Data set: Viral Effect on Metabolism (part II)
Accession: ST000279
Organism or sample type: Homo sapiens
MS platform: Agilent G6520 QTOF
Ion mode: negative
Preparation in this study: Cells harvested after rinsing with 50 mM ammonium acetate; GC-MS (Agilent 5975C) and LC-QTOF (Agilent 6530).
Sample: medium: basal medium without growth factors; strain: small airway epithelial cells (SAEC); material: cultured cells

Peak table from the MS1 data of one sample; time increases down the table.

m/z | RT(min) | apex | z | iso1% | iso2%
254.076 | 2.82 | 1.8e3 | - | - | -
347.012 | 2.82 | 1.4e3 | - | - | -
391.235 | 2.82 | 1.2e3 | - | - | -
449.285 | 2.82 | 1.2e3 | - | - | -
366.052 | 2.84 | 1.3e3 | - | - | -
395.260 | 2.86 | 1.4e3 | - | - | -
297.153 | 2.86 | 1.3e3 | - | - | -
344.998 | 2.87 | 1.9e3 | - | - | -
494.969 | 2.89 | 2.2e3 | - | - | -
341.027 | 2.91 | 2.0e3 | - | - | -
409.271 | 2.91 | 1.2e3 | - | - | -
258.922 | 2.91 | 1.2e3 | - | - | -
352.092 | 2.94 | 1.5e3 | - | - | -
208.935 | 2.94 | 1.3e3 | - | - | -
254.023 | 2.96 | 1.7e3 | - | - | -
156.948 | 2.96 | 1.3e3 | - | - | -
178.045 | 2.96 | 1.3e3 | - | - | -
289.119 | 2.96 | 1.3e3 | - | - | -
295.180 | 2.97 | 2.2e3 | - | - | -
287.047 | 2.97 | 1.5e3 | - | - | -
461.289 | 2.97 | 1.3e3 | - | - | -
210.919 | 2.99 | 1.5e3 | - | - | -
257.047 | 3.01 | 2.0e3 | - | - | -
157.032 | 3.01 | 1.4e3 | - | - | -
116.998 | 3.01 | 1.3e3 | - | - | -
322.212 | 3.01 | 1.2e3 | - | - | -
267.229 | 3.02 | 1.2e3 | - | - | -
312.987 | 3.04 | 1.7e3 | - | - | -
212.074 | 3.06 | 1.2e3 | - | - | -
439.111 | 3.06 | 1.2e3 | - | - | -
307.014 | 3.09 | 2.0e3 | - | - | -
276.047 | 3.09 | 1.8e3 | - | - | -
265.034 | 3.09 | 1.5e3 | - | - | -
339.194 | 3.09 | 1.4e3 | - | - | -
135.972 | 3.11 | 1.7e3 | - | - | -
277.054 | 3.11 | 1.4e3 | - | - | -
287.043 | 3.11 | 1.4e3 | - | - | -
347.084 | 3.11 | 1.3e3 | - | - | -
297.154 | 3.12 | 1.6e3 | - | - | -
195.043 | 3.14 | 1.4e3 | - | - | -
391.088 | 3.14 | 1.3e3 | - | - | -
443.087 | 3.17 | 1.6e3 | - | - | -
165.023 | 3.21 | 2.0e3 | - | - | -
480.971 | 3.21 | 1.5e3 | - | - | -
483.295 | 3.21 | 1.2e3 | - | - | -
395.247 | 3.22 | 2.1e3 | - | - | -
244.988 | 3.22 | 1.6e3 | - | - | -
261.125 | 3.22 | 1.6e3 | - | - | -
289.117 | 3.22 | 1.5e3 | - | - | -
372.112 | 3.22 | 1.4e3 | - | - | -
345.000 | 3.24 | 1.5e3 | - | - | -
335.215 | 3.24 | 1.5e3 | - | - | -
447.270 | 3.24 | 1.4e3 | - | - | -
207.013 | 3.24 | 1.3e3 | - | - | -
434.282 | 3.24 | 1.3e3 | - | - | -
459.310 | 3.24 | 1.3e3 | - | - | -
361.190 | 3.26 | 1.5e3 | - | - | -
469.279 | 3.26 | 1.5e3 | - | - | -
307.018 | 3.27 | 2.1e3 | - | - | -
494.969 | 3.27 | 2.0e3 | - | - | -
195.049 | 3.27 | 1.4e3 | - | - | -
289.074 | 3.29 | 2.0e3 | - | - | -
425.260 | 3.29 | 1.7e3 | - | - | -
117.000 | 3.29 | 1.4e3 | - | - | -
653.302 | 3.29 | 1.3e3 | - | - | -
381.231 | 3.31 | 2.4e3 | - | - | -
277.056 | 3.31 | 1.6e3 | - | - | -
213.185 | 3.31 | 1.2e3 | - | - | -
405.090 | 3.34 | 1.2e3 | - | - | -
444.972 | 3.36 | 2.2e3 | - | - | -
411.239 | 3.36 | 1.3e3 | - | - | -
327.016 | 3.37 | 2.2e3 | - | - | -
367.215 | 3.37 | 2.0e3 | - | - | -
341.029 | 3.37 | 1.8e3 | - | - | -
464.270 | 3.37 | 1.4e3 | - | - | -
441.261 | 3.37 | 1.2e3 | - | - | -
194.986 | 3.39 | 1.6e3 | - | - | -
391.238 | 3.39 | 1.6e3 | - | - | -
449.283 | 3.39 | 1.3e3 | - | - | -
397.227 | 3.41 | 1.9e3 | - | - | -
212.072 | 3.41 | 1.3e3 | - | - | -
273.020 | 3.41 | 1.2e3 | - | - | -
416.267 | 3.42 | 1.9e3 | - | - | -
366.107 | 3.42 | 1.3e3 | - | - | -
282.252 | 3.42 | 1.2e3 | - | - | -
383.126 | 3.46 | 1.5e3 | - | - | -
178.046 | 3.46 | 1.3e3 | - | - | -
448.262 | 3.49 | 2.0e3 | - | - | -
372.115 | 3.51 | 1.3e3 | - | - | -
287.045 | 3.52 | 1.3e3 | - | - | -
395.388 | 3.52 | 1.2e3 | - | - | -
263.100 | 3.54 | 1.8e3 | - | - | -
443.092 | 3.56 | 1.4e3 | - | - | -
196.997 | 3.57 | 2.0e3 | - | - | -
462.274 | 3.57 | 1.4e3 | - | - | -
381.372 | 3.57 | 1.3e3 | - | - | -
212.072 | 3.57 | 1.3e3 | - | - | -
653.308 | 3.57 | 1.3e3 | - | - | -
157.032 | 3.57 | 1.2e3 | - | - | -
423.095 | 3.57 | 1.2e3 | - | - | -
